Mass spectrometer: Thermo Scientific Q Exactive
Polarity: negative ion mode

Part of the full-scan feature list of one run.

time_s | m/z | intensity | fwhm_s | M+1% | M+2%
198 | 165.056 | 5.3e4 | 47 | - | -
198 | 162.056 | 4.7e4 | 21 | - | -
198 | 261.041 | 8.6e4 | 13 | - | -
199 | 164.005 | 8.3e4 | 7 | - | -
199 | 113.989 | 4.8e4 | 80 | - | -
199 | 153.922 | 4.8e4 | 29 | - | -
200 | 130.051 | 3.2e5 | 16 | - | -
200 | 314.946 | 8.1e4 | 57 | - | -
200 | 165.041 | 7.8e4 | 33 | - | -
200 | 164.140 | 6.8e4 | 7 | - | -
200 | 85.974 | 4.7e4 | 14 | - | -
200 | 110.976 | 4.4e4 | 18 | - | -
201 | 118.993 | 1.9e5 | 16 | - | -
201 | 140.963 | 1.0e5 | 11 | - | -
201 | 234.976 | 2.6e5 | 56 | - | -
202 | 236.971 | 1.2e5 | 56 | - | -
202 | 174.992 | 9.3e4 | 52 | - | -
202 | 96.962 | 6.1e4 | 7 | - | -
202 | 285.086 | 5.4e4 | 17 | - | -
203 | 202.026 | 5.2e4 | 62 | - | -
204 | 225.926 | 1.0e5 | 52 | - | -
205 | 155.010 | 3.8e5 | 11 | - | -
205 | 119.077 | 1.3e5 | 8 | - | -
205 | 127.001 | 1.1e5 | 27 | - | -
205 | 89.052 | 9.1e4 | 3 | - | -
205 | 106.025 | 5.7e4 | 7 | - | -
205 | 112.004 | 4.7e4 | 73 | - | -
205 | 185.043 | 4.5e4 | 15 | - | -
206 | 143.021 | 1.1e5 | 59 | - | -
206 | 103.006 | 6.8e4 | 6 | - | -
206 | 203.023 | 6.0e4 | 55 | - | -
206 | 239.987 | 5.9e4 | 8 | - | -
206 | 105.044 | 5.8e4 | 12 | - | -
206 | 288.060 | 4.6e4 | 17 | - | -
206 | 201.025 | 4.2e5 | 60 | - | -
206 | 204.924 | 9.3e4 | 31 | - | -
206 | 232.975 | 5.0e4 | 49 | - | -
207 | 165.030 | 6.4e4 | 12 | - | -
207 | 218.006 | 5.2e4 | 46 | - | -
208 | 219.077 | 1.4e5 | 11 | - | -
208 | 176.002 | 5.8e4 | 12 | - | -
208 | 211.953 | 4.4e4 | 23 | - | -
209 | 121.041 | 7.5e4 | 11 | - | -
210 | 180.941 | 4.5e4 | 41 | - | -
211 | 106.024 | 8.2e4 | 43 | - | -
211 | 225.911 | 7.1e4 | 41 | - | -
211 | 156.965 | 6.0e4 | 41 | - | -
211 | 180.926 | 5.6e4 | 18 | - | -
212 | 179.038 | 4.4e5 | 31 | - | -
212 | 88.997 | 1.2e5 | 9 | - | -
212 | 140.963 | 9.9e4 | 32 | - | -
212 | 146.908 | 9.8e4 | 33 | - | -
212 | 105.954 | 7.7e4 | 40 | - | -
212 | 103.006 | 5.5e4 | 14 | - | -
213 | 89.052 | 6.9e4 | 13 | - | -
213 | 143.916 | 6.4e4 | 57 | - | -
214 | 170.082 | 4.7e4 | 51 | - | -
215 | 119.008 | 7.4e4 | 147 | - | -
215 | 174.986 | 6.0e4 | 110 | - | -
215 | 74.962 | 5.5e4 | 45 | - | -
215 | 113.061 | 5.5e4 | 148 | - | -
216 | 96.962 | 6.3e4 | 14 | - | -
216 | 132.982 | 5.0e4 | 38 | - | -
216 | 174.017 | 4.6e4 | 9 | - | -
216 | 306.049 | 6.1e4 | 31 | - | -
217 | 130.039 | 3.8e5 | 15 | - | -
218 | 143.071 | 2.1e5 | 195 | - | -
218 | 99.009 | 1.7e5 | 48 | - | -
218 | 190.044 | 1.6e5 | 11 | - | -
218 | 159.103 | 8.1e4 | 27 | - | -
218 | 99.926 | 7.8e4 | 58 | - | -
218 | 246.981 | 4.7e4 | 36 | - | -
218 | 225.062 | 4.6e4 | 57 | - | -
219 | 212.090 | 3.6e5 | 29 | - | -
219 | 118.993 | 1.8e5 | 11 | - | -
219 | 206.942 | 5.9e4 | 65 | - | -
219 | 289.902 | 4.5e4 | 30 | - | -
219 | 122.033 | 2.2e5 | 196 | - | -
219 | 110.036 | 6.1e4 | 61 | - | -
219 | 96.009 | 4.4e4 | 176 | - | -
220 | 118.994 | 1.7e5 | 12 | - | -
220 | 256.077 | 1.6e5 | 12 | - | -
220 | 88.040 | 1.2e5 | 56 | - | -
220 | 96.962 | 6.3e4 | 5 | - | -
220 | 166.014 | 4.4e4 | 61 | - | -
221 | 254.080 | 4.5e5 | 12 | - | -
221 | 322.077 | 1.7e5 | 12 | - | -
221 | 223.020 | 1.4e5 | 45 | - | -
221 | 385.073 | 7.5e4 | 12 | - | -
221 | 283.103 | 7.0e4 | 12 | - | -
221 | 155.071 | 7.0e4 | 147 | - | -
221 | 127.015 | 6.7e4 | 66 | - | -
221 | 244.100 | 6.1e4 | 11 | - | -
221 | 162.940 | 4.9e4 | 31 | - | -
221 | 364.124 | 4.7e4 | 13 | - | -
221 | 215.092 | 4.6e4 | 55 | - | -
222 | 300.106 | 1.2e5 | 11 | - | -
222 | 147.024 | 4.6e4 | 25 | - | -
222 | 88.998 | 4.4e4 | 10 | - | -
223 | 123.989 | 4.0e5 | 55 | - | -
223 | 146.082 | 1.2e5 | 12 | - | -
223 | 141.071 | 9.2e4 | 28 | - | -
223 | 140.964 | 8.9e4 | 16 | - | -
223 | 437.214 | 8.1e4 | 8 | - | -
223 | 106.025 | 7.7e4 | 35 | - | -
223 | 303.081 | 2.1e5 | 11 | 16 | -
223 | 242.078 | 1.0e5 | 19 | - | -
223 | 307.112 | 8.9e4 | 14 | - | -
223 | 276.062 | 7.7e4 | 12 | - | -
223 | 255.083 | 5.0e4 | 11 | - | -
224 | 105.955 | 7.3e4 | 33 | - | -
224 | 240.085 | 4.8e4 | 11 | - | -
224 | 176.983 | 4.7e4 | 22 | - | -
225 | 170.080 | 5.0e4 | 29 | - | -
226 | 243.899 | 1.4e5 | 16 | - | -
226 | 204.970 | 7.8e4 | 38 | - | -
227 | 199.097 | 6.3e4 | 78 | - | -
227 | 130.104 | 5.1e4 | 8 | - | -
228 | 183.984 | 6.6e4 | 35 | - | -
228 | 96.962 | 5.5e4 | 4 | - | -
228 | 245.895 | 5.1e4 | 17 | - | -
228 | 90.971 | 4.7e4 | 34 | - | -
229 | 207.945 | 8.1e4 | 37 | - | -
229 | 162.960 | 6.7e4 | 35 | - | -
229 | 180.926 | 5.4e4 | 7 | - | -
229 | 100.986 | 4.8e4 | 30 | - | -
229 | 188.939 | 4.7e4 | 35 | - | -
229 | 214.880 | 9.6e4 | 39 | - | -
230 | 101.981 | 1.5e5 | 22 | - | -
231 | 181.009 | 1.7e5 | 38 | - | -
231 | 108.046 | 1.2e5 | 58 | - | -
231 | 159.939 | 4.9e4 | 47 | - | -
232 | 99.006 | 2.5e5 | 54 | - | -
232 | 132.094 | 1.2e5 | 40 | - | -
232 | 252.930 | 7.0e4 | 37 | - | -
232 | 186.958 | 6.8e4 | 21 | - | -
232 | 145.971 | 6.6e4 | 33 | - | -
232 | 160.935 | 6.3e4 | 29 | - | -
232 | 215.051 | 5.9e4 | 42 | - | -
232 | 130.136 | 3.6e5 | 13 | - | -
232 | 132.091 | 2.5e5 | 42 | - | -
232 | 148.970 | 9.3e4 | 54 | - | -
232 | 165.041 | 9.1e4 | 30 | - | -
232 | 87.003 | 8.4e4 | 112 | - | -
232 | 70.004 | 5.5e4 | 69 | - | -
232 | 149.024 | 4.9e4 | 175 | - | -
233 | 149.047 | 1.5e5 | 5 | - | -
233 | 231.943 | 1.4e5 | 41 | - | -
233 | 100.946 | 6.7e4 | 18 | - | -
233 | 131.084 | 2.0e5 | 36 | - | -
233 | 158.939 | 1.3e5 | 31 | - | -
233 | 190.108 | 1.0e5 | 41 | - | -
234 | 147.023 | 5.8e4 | 53 | - | -
234 | 147.963 | 5.8e4 | 54 | - | -
234 | 147.946 | 1.1e5 | 41 | - | -
234 | 225.994 | 5.3e4 | 10 | - | -
235 | 143.991 | 3.2e5 | 39 | - | -
235 | 98.949 | 2.2e5 | 56 | - | -
235 | 214.022 | 1.6e5 | 12 | - | -
235 | 239.129 | 1.0e5 | 39 | - | -
235 | 139.015 | 6.8e4 | 22 | - | -
235 | 297.243 | 6.3e4 | 57 | - | -
235 | 149.945 | 5.8e4 | 37 | - | -
235 | 316.921 | 5.3e4 | 38 | - | -
235 | 226.075 | 4.4e4 | 30 | - | -
235 | 288.008 | 4.4e4 | 43 | - | -
236 | 230.047 | 1.5e5 | 8 | - | -
236 | 137.036 | 2.5e5 | 11 | - | -
236 | 145.087 | 7.1e4 | 22 | - | -
236 | 96.962 | 6.0e4 | 9 | - | -
236 | 223.057 | 5.2e4 | 10 | - | -
237 | 131.071 | 2.4e5 | 53 | - | -
237 | 136.040 | 9.8e4 | 64 | - | -
237 | 152.996 | 6.3e4 | 10 | - | -
237 | 167.071 | 6.3e4 | 35 | - | -
237 | 85.004 | 6.2e4 | 55 | - | -
237 | 149.061 | 5.4e4 | 131 | - | -
237 | 233.021 | 9.5e4 | 8 | - | -
237 | 93.046 | 7.4e4 | 9 | - | -
237 | 206.002 | 6.0e4 | 8 | - | -
237 | 183.066 | 4.6e4 | 87 | - | -
237 | 200.031 | 4.4e4 | 6 | - | -
238 | 128.072 | 1.9e5 | 25 | - | -
238 | 117.046 | 4.4e4 | 54 | - | -
238 | 149.043 | 4.4e4 | 17 | - | -
239 | 188.036 | 4.9e4 | 9 | - | -
240 | 74.024 | 2.2e5 | 73 | - | -
240 | 133.050 | 7.8e4 | 16 | - | -
240 | 266.187 | 7.5e4 | 56 | - | -
240 | 149.047 | 2.4e5 | 7 | - | -
240 | 293.962 | 5.7e4 | 2 | - | -
240 | 259.119 | 5.6e4 | 39 | - | -
241 | 215.103 | 2.2e5 | 8 | 13 | -
241 | 322.069 | 2.1e5 | 2 | - | -
241 | 119.077 | 1.9e5 | 12 | - | -
241 | 235.953 | 1.6e5 | 14 | - | -
241 | 181.966 | 1.2e5 | 2 | - | -
241 | 259.073 | 1.1e5 | 3 | - | -
241 | 278.099 | 1.0e5 | 6 | - | -
241 | 213.013 | 6.8e4 | 2 | - | -
241 | 384.088 | 2.0e5 | 4 | - | -
241 | 191.031 | 1.2e5 | 8 | - | -
241 | 355.982 | 7.5e4 | 4 | - | -
241 | 275.032 | 6.8e4 | 6 | - | -
242 | 139.051 | 6.8e4 | 16 | - | -
242 | 278.000 | 5.0e4 | 17 | - | -
243 | 144.030 | 4.4e5 | 8 | - | -
243 | 362.106 | 2.7e5 | 8 | - | -
243 | 126.020 | 1.7e5 | 8 | - | -
243 | 418.000 | 9.8e4 | 13 | - | -
243 | 177.040 | 8.6e4 | 11 | - | -
243 | 207.990 | 8.4e4 | 83 | - | -
243 | 310.996 | 5.7e4 | 12 | - | -
243 | 487.120 | 5.1e4 | 8 | - | -
243 | 260.023 | 5.0e4 | 8 | - | -
243 | 474.095 | 4.4e4 | 8 | - | -
243 | 130.135 | 4.0e5 | 4 | - | -
243 | 181.014 | 2.1e5 | 9 | - | -
243 | 350.109 | 1.8e5 | 9 | - | -
243 | 102.020 | 1.2e5 | 11 | - | -
243 | 191.020 | 9.2e4 | 36 | - | -
243 | 344.098 | 8.6e4 | 8 | - | -
243 | 181.029 | 7.4e4 | 8 | - | -
243 | 286.141 | 7.4e4 | 7 | - | -
243 | 215.129 | 5.2e4 | 15 | - | -
243 | 204.088 | 4.9e4 | 6 | - | -
243 | 209.041 | 4.6e4 | 9 | - | -
244 | 196.073 | 5.3e4 | 9 | - | -
244 | 196.061 | 4.8e4 | 9 | - | -
244 | 185.022 | 8.8e4 | 9 | - | -
244 | 175.061 | 8.2e4 | 10 | - | -
244 | 232.102 | 6.5e4 | 9 | - | -
244 | 215.066 | 6.4e4 | 13 | - | -
244 | 342.083 | 6.1e4 | 8 | - | -
244 | 299.092 | 5.6e4 | 8 | - | -
244 | 313.086 | 4.5e4 | 6 | - | -
245 | 199.037 | 4.0e5 | 8 | - | -
245 | 105.019 | 3.0e5 | 9 | - | -
245 | 132.030 | 6.5e4 | 9 | - | -
245 | 350.084 | 5.9e4 | 9 | - | -
246 | 250.068 | 4.3e5 | 9 | 10 | -
246 | 396.018 | 8.2e4 | 12 | - | -
246 | 261.028 | 5.1e4 | 8 | - | -
246 | 612.135 | 4.7e4 | 7 | - | -
247 | 175.025 | 2.3e5 | 11 | - | -
247 | 294.094 | 1.5e5 | 9 | - | -
247 | 201.113 | 1.2e5 | 12 | - | -
247 | 173.082 | 1.1e5 | 26 | - | -
247 | 282.084 | 9.8e4 | 23 | - | -
247 | 179.035 | 7.2e4 | 9 | - | -
247 | 145.062 | 6.8e4 | 8 | - | -
247 | 201.077 | 6.6e4 | 49 | - | -
247 | 188.076 | 1.6e5 | 9 | - | -
247 | 374.037 | 6.6e4 | 10 | - | -
248 | 79.957 | 3.9e5 | 24 | - | -
248 | 125.007 | 3.1e5 | 18 | - | -
248 | 499.051 | 2.0e5 | 9 | - | -
248 | 119.077 | 1.5e5 | 11 | - | -
248 | 462.059 | 1.4e5 | 8 | - | -
248 | 125.004 | 1.3e5 | 24 | - | -
248 | 166.016 | 1.2e5 | 72 | - | -
248 | 194.906 | 7.3e4 | 13 | - | -
248 | 312.087 | 6.9e4 | 8 | - | -
248 | 624.066 | 6.8e4 | 5 | - | -
248 | 485.086 | 5.4e4 | 8 | - | -
248 | 189.077 | 5.1e4 | 14 | - | -
248 | 646.047 | 4.7e4 | 7 | - | -
248 | 145.014 | 4.7e4 | 23 | - | -
248 | 749.080 | 4.6e4 | 6 | - | -
248 | 287.034 | 4.5e4 | 9 | - | -
248 | 171.066 | 1.2e5 | 115 | - | -
248 | 521.033 | 1.2e5 | 11 | - | -
248 | 527.133 | 1.2e5 | 10 | 27 | -
248 | 199.969 | 8.9e4 | 8 | - | -
248 | 95.980 | 7.6e4 | 12 | - | -
248 | 168.981 | 5.6e4 | 8 | - | -
248 | 543.015 | 4.6e4 | 12 | - | -
249 | 154.966 | 2.1e5 | 12 | - | -
249 | 96.960 | 1.3e5 | 11 | - | -
249 | 120.067 | 6.8e4 | 11 | - | -
249 | 76.970 | 6.5e4 | 15 | - | -
249 | 106.981 | 6.3e4 | 18 | - | -
249 | 431.393 | 4.5e4 | 32 | - | -
250 | 221.066 | 1.0e5 | 11 | - | -
250 | 272.007 | 4.6e4 | 14 | - | -
250 | 341.113 | 4.4e4 | 11 | - | -
250 | 116.929 | 2.1e5 | 65 | - | -
250 | 187.097 | 1.3e5 | 53 | - | -
250 | 273.000 | 9.8e4 | 15 | - | -
250 | 164.000 | 9.3e4 | 16 | - | -
250 | 135.971 | 5.9e4 | 21 | - | -
250 | 121.972 | 5.6e4 | 12 | - | -
251 | 115.077 | 3.8e5 | 80 | 7 | -
251 | 135.030 | 1.5e5 | 15 | - | -
251 | 122.976 | 1.4e5 | 17 | - | -
251 | 96.977 | 5.1e4 | 15 | - | -
252 | 165.019 | 2.6e5 | 31 | - | -
252 | 164.058 | 1.1e5 | 23 | - | -
252 | 86.997 | 8.7e4 | 119 | - | -
252 | 267.090 | 6.7e4 | 51 | - | -
252 | 124.991 | 6.6e4 | 18 | - | -
252 | 146.063 | 5.4e4 | 95 | - | -
252 | 105.961 | 4.4e4 | 90 | - | -
253 | 279.094 | 4.0e5 | 8 | - | -
253 | 159.066 | 2.5e5 | 18 | 9 | -
253 | 187.003 | 2.0e5 | 24 | - | -
253 | 311.169 | 1.4e5 | 98 | 22 | -
253 | 173.093 | 1.2e5 | 10 | - | -
253 | 297.153 | 6.8e4 | 82 | - | -
253 | 182.971 | 4.5e4 | 14 | - | -
254 | 305.045 | 5.7e4 | 20 | - | -
254 | 133.077 | 4.8e4 | 135 | - | -
254 | 491.115 | 4.6e4 | 11 | - | -
254 | 106.041 | 1.6e5 | 11 | - | -
254 | 430.390 | 1.1e5 | 74 | - | -
254 | 182.989 | 7.1e4 | 142 | - | -
254 | 299.201 | 5.1e4 | 85 | - | -
254 | 118.918 | 4.8e4 | 12 | - | -
255 | 130.039 | 3.0e5 | 10 | - | -
255 | 123.963 | 2.4e5 | 15 | - | -
255 | 281.248 | 8.9e4 | 131 | - | -
255 | 85.974 | 7.2e4 | 47 | - | -
256 | 173.057 | 5.5e4 | 23 | - | -
257 | 122.025 | 1.1e5 | 58 | - | -
257 | 242.159 | 6.7e4 | 63 | - | -
257 | 366.101 | 5.9e4 | 16 | - | -
257 | 127.077 | 5.5e4 | 68 | - | -
257 | 234.158 | 5.1e4 | 88 | - | -
257 | 241.086 | 2.8e5 | 27 | - | -
257 | 265.075 | 1.2e5 | 120 | - | -
257 | 157.006 | 4.7e4 | 42 | - | -
259 | 283.078 | 1.3e5 | 30 | - | -
259 | 86.025 | 6.4e4 | 26 | - | -
259 | 136.991 | 4.9e4 | 60 | - | -
259 | 182.138 | 6.4e4 | 65 | - | -
259 | 215.015 | 5.5e4 | 72 | - | -
259 | 116.007 | 4.4e4 | 29 | - | -
260 | 389.291 | 1.4e5 | 129 | 25 | -
260 | 325.184 | 1.2e5 | 79 | - | -
260 | 402.359 | 6.4e4 | 65 | - | -
260 | 130.040 | 2.0e5 | 4 | - | -
260 | 123.963 | 1.7e5 | 4 | - | -
260 | 118.994 | 1.6e5 | 4 | - | -
260 | 167.021 | 1.4e5 | 20 | - | -
260 | 213.186 | 7.4e4 | 81 | - | -
260 | 81.046 | 4.7e4 | 49 | - | -
261 | 205.160 | 2.7e5 | 20 | - | -
261 | 156.001 | 1.7e5 | 78 | - | -
261 | 241.217 | 1.1e5 | 106 | - | -
261 | 166.994 | 7.4e4 | 179 | - | -
261 | 117.004 | 6.9e4 | 178 | - | -
261 | 417.322 | 5.1e4 | 40 | - | -
261 | 396.348 | 5.0e4 | 22 | - | -
261 | 109.041 | 1.2e5 | 178 | - | -
262 | 130.135 | 1.8e5 | 4 | - | -
262 | 119.076 | 1.6e5 | 12 | - | -
262 | 72.009 | 1.5e5 | 78 | - | -
262 | 151.061 | 1.4e5 | 178 | - | -
263 | 199.170 | 3.6e5 | 78 | - | -
263 | 130.039 | 1.6e5 | 13 | - | -
263 | 146.025 | 8.6e4 | 82 | - | -
264 | 241.156 | 4.3e5 | 134 | - | -
264 | 115.007 | 2.0e5 | 194 | - | -
264 | 85.974 | 6.6e4 | 10 | - | -
264 | 120.020 | 4.4e4 | 83 | - | -
264 | 171.139 | 3.0e5 | 95 | - | -
264 | 163.076 | 5.1e4 | 139 | - | -
264 | 346.260 | 4.9e4 | 64 | - | -
265 | 152.048 | 1.0e5 | 22 | - | -
266 | 149.047 | 7.1e4 | 6 | - | -
266 | 102.056 | 1.9e5 | 32 | - | -
266 | 156.998 | 1.1e5 | 76 | - | -
267 | 315.254 | 5.4e4 | 107 | - | -
267 | 151.043 | 6.2e4 | 50 | - | -
268 | 138.020 | 4.0e5 | 176 | 8 | -
269 | 106.041 | 2.1e5 | 4 | - | -
269 | 123.963 | 1.3e5 | 14 | - | -
269 | 152.035 | 1.3e5 | 157 | - | -
269 | 166.016 | 1.1e5 | 72 | - | -
269 | 105.954 | 4.5e4 | 19 | - | -
270 | 101.061 | 4.0e5 | 56 | - | -
270 | 87.045 | 2.7e5 | 41 | - | -
270 | 211.134 | 2.3e5 | 68 | - | -
270 | 185.154 | 9.6e4 | 94 | - | -
270 | 85.974 | 6.1e4 | 16 | - | -
270 | 91.030 | 4.9e4 | 12 | - | -
270 | 257.240 | 4.4e4 | 55 | - | -
270 | 99.020 | 4.3e4 | 70 | - | -
270 | 158.127 | 7.9e4 | 73 | - | -
270 | 278.161 | 6.3e4 | 4 | - | -
270 | 165.034 | 5.1e4 | 24 | - | -
271 | 143.108 | 3.3e5 | 77 | - | -
271 | 178.072 | 1.7e5 | 25 | - | -
271 | 118.993 | 1.6e5 | 13 | - | -
272 | 140.963 | 6.7e4 | 9 | - | -
272 | 212.059 | 4.6e4 | 22 | - | -
272 | 179.067 | 2.0e5 | 29 | - | -
273 | 233.154 | 2.5e5 | 143 | - | -
273 | 250.145 | 2.1e5 | 134 | - | -
273 | 227.202 | 2.1e5 | 93 | - | -
